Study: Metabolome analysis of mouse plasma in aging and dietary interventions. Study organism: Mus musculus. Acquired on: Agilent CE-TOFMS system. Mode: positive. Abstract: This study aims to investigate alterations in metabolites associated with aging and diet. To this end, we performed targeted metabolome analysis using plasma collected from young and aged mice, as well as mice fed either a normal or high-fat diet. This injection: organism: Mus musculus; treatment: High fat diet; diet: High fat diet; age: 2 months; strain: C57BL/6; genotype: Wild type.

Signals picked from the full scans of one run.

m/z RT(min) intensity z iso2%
66.024 43.04 8.9e3 - -
66.465 43.04 5.3e3 - -
74.136 43.06 2.5e3 - -
116.986 43.07 5.4e3 - -
117.010 43.07 3.1e3 - -
162.996 43.12 4.3e3 - -
297.245 43.13 2.8e3 - -
51.105 43.13 2.7e3 - -
97.216 43.14 4.5e3 - -
66.874 43.14 3.6e3 - -
134.997 43.18 5.7e3 - -
66.851 43.18 3.4e3 - -
67.351 43.18 2.5e3 - -
93.024 43.22 6.1e3 - -
67.219 43.24 2.9e3 - -
68.067 43.24 2.6e3 - -
151.090 43.25 4.3e3 - -
66.936 43.25 3.4e3 - -
68.019 43.27 4.1e3 - -
125.039 43.27 3.0e3 - -
117.010 43.28 2.8e3 - -
116.986 43.29 4.6e3 - -
66.324 43.32 6.5e3 - -
68.071 43.33 3.2e3 - -
297.239 43.33 2.8e3 - -
66.000 43.34 9.3e3 - -
66.728 43.34 4.0e3 - -
267.229 43.34 2.6e3 - -
66.441 43.37 5.8e3 - -
65.916 43.38 1.0e4 - -
66.832 43.38 3.7e3 - -
65.996 43.41 8.8e3 - -
93.020 43.42 6.7e3 - -
66.474 43.43 5.7e3 - -
297.245 43.43 2.8e3 - -
165.063 43.44 3.9e3 - -
66.029 43.45 8.6e3 - -
66.653 43.45 4.5e3 - -
64.017 43.45 4.1e3 - -
97.171 43.46 8.9e3 - -
135.002 43.46 5.9e3 - -
87.077 43.46 2.9e3 - -
84.961 43.46 2.8e3 - -
66.427 43.47 5.7e3 - -
116.996 43.48 5.6e3 - -
64.979 43.48 2.6e3 - -
66.024 43.51 8.8e3 - -
68.016 43.51 4.0e3 - -
125.035 43.51 2.9e3 - -
65.987 43.52 9.2e3 - -
68.071 43.52 2.5e3 - -
97.202 43.58 3.9e3 - -
107.069 43.63 4.4e3 - -
385.291 43.66 2.7e3 - -
267.229 43.66 2.7e3 - -
68.023 43.67 4.1e3 - -
67.413 43.67 2.5e3 - -
66.955 43.69 3.2e3 - -
369.296 43.71 3.9e3 - -
65.902 43.72 1.0e4 - -
66.587 43.72 4.7e3 - -
457.346 43.74 3.1e3 - -
134.997 43.75 4.4e3 - -
117.010 43.75 3.1e3 - -
66.253 43.77 8.3e3 - -
51.105 43.77 2.6e3 - -
65.996 43.78 8.7e3 - -
107.073 43.78 4.3e3 - -
66.230 43.79 8.3e3 - -
162.991 43.82 4.5e3 - -
457.336 43.82 2.8e3 1 -
66.005 43.83 8.9e3 - -
135.002 43.83 7.4e3 - -
162.995 43.83 4.6e3 - -
165.063 43.83 4.3e3 - -
84.962 43.83 3.2e3 - -
66.024 43.84 8.9e3 - -
66.596 43.84 4.8e3 - -
68.018 43.84 3.8e3 - -
97.211 43.84 2.5e3 - -
65.836 43.85 1.1e4 - -
66.860 43.87 3.5e3 - -
66.888 43.88 3.7e3 - -
64.980 43.88 2.8e3 - -
425.220 43.89 6.9e3 - -
165.059 43.89 3.7e3 - -
66.983 43.93 3.2e3 - -
116.986 43.95 5.0e3 - -
182.033 43.95 3.1e3 - -
66.423 43.97 5.7e3 - -
83.149 43.97 2.9e3 - -
65.921 43.98 9.9e3 - -
68.023 43.98 4.0e3 - -
66.005 44.01 8.6e3 - -
66.676 44.05 4.3e3 - -
66.634 44.05 4.3e3 - -
107.069 44.05 3.7e3 - -
66.352 44.07 6.4e3 - -
66.587 44.08 4.7e3 - -
162.991 44.08 4.4e3 - -
67.200 44.15 3.1e3 - -
182.038 44.15 2.7e3 - -
66.206 44.16 9.7e3 - -
68.020 44.16 3.7e3 - -
297.239 44.18 3.1e3 - -
67.214 44.18 3.0e3 - -
66.277 44.21 7.2e3 - -
116.996 44.21 5.1e3 - -
162.991 44.22 4.2e3 - -
151.089 44.27 4.0e3 - -
66.846 44.27 3.6e3 - -
457.353 44.28 3.0e3 1 -
68.068 44.28 2.8e3 - -
66.408 44.29 6.1e3 - -
107.069 44.29 4.2e3 - -
116.986 44.31 4.4e3 - -
66.427 44.32 5.6e3 - -
66.822 44.33 3.8e3 - -
87.079 44.33 2.6e3 - -
66.314 44.34 7.3e3 - -
66.024 44.37 8.8e3 - -
165.059 44.37 3.7e3 - -
66.719 44.38 4.2e3 - -
67.285 44.38 2.8e3 - -
66.615 44.39 4.6e3 - -
251.073 44.39 3.2e3 - -
134.997 44.41 6.2e3 - -
116.996 44.41 5.8e3 - -
66.531 44.41 5.0e3 - -
162.996 44.41 4.3e3 - -
97.203 44.41 3.4e3 - -
83.149 44.41 3.0e3 - -
135.023 44.42 3.2e3 - -
425.213 44.44 6.9e3 - -
67.304 44.44 2.9e3 - -
297.239 44.44 2.6e3 - -
457.347 44.46 2.8e3 - -
385.291 44.46 2.6e3 - -
66.277 44.47 7.4e3 - -
67.238 44.47 2.9e3 - -
116.986 44.48 4.4e3 - -
117.010 44.49 2.6e3 - -
165.063 44.51 4.0e3 - -
51.106 44.52 2.6e3 - -
66.230 44.54 7.9e3 - -
107.073 44.54 4.0e3 - -
457.353 44.55 2.8e3 - -
84.077 44.55 2.6e3 - -
65.921 44.56 1.0e4 - -
425.220 44.56 6.8e3 - -
84.962 44.56 3.0e3 - -
135.002 44.57 6.1e3 - -
162.991 44.57 4.5e3 - -
165.059 44.57 4.3e3 - -
68.019 44.57 4.0e3 - -
64.019 44.57 3.6e3 - -
116.991 44.58 6.0e3 - -
68.072 44.61 2.6e3 - -
66.959 44.63 3.4e3 - -
87.081 44.63 2.7e3 - -
116.986 44.64 5.3e3 - -
67.026 44.64 3.3e3 - -
134.996 44.66 5.4e3 - -
67.323 44.67 2.5e3 - -
97.171 44.69 5.9e3 - -
83.149 44.69 3.1e3 - -
182.033 44.69 3.0e3 - -
66.578 44.71 4.8e3 - -
107.069 44.72 4.1e3 - -
66.690 44.74 4.3e3 - -
68.075 44.75 2.7e3 - -
425.220 44.76 7.2e3 - -
66.625 44.77 4.4e3 - -
116.996 44.78 5.7e3 - -
134.997 44.79 5.6e3 - -
162.991 44.79 4.1e3 - -
164.984 44.79 2.6e3 - -
84.959 44.81 2.8e3 - -
68.021 44.82 4.0e3 - -
66.380 44.84 6.2e3 - -
297.245 44.84 2.7e3 - -
66.272 44.86 7.3e3 - -
87.079 44.86 2.7e3 - -
65.921 44.88 1.0e4 - -
457.346 44.88 2.7e3 - -
66.230 44.89 8.9e3 - -
64.017 44.91 4.2e3 - -
66.024 44.94 8.9e3 - -
68.019 44.95 4.1e3 - -
67.219 44.95 2.9e3 - -
116.996 44.97 5.4e3 - -
65.944 44.98 9.3e3 - -
107.069 44.99 4.1e3 - -
297.239 44.99 2.6e3 - -
66.310 45.01 7.0e3 - -
66.770 45.03 3.9e3 - -
425.213 45.04 7.1e3 - -
66.917 45.05 3.5e3 - -
116.986 45.09 4.8e3 - -
165.063 45.09 3.5e3 - -
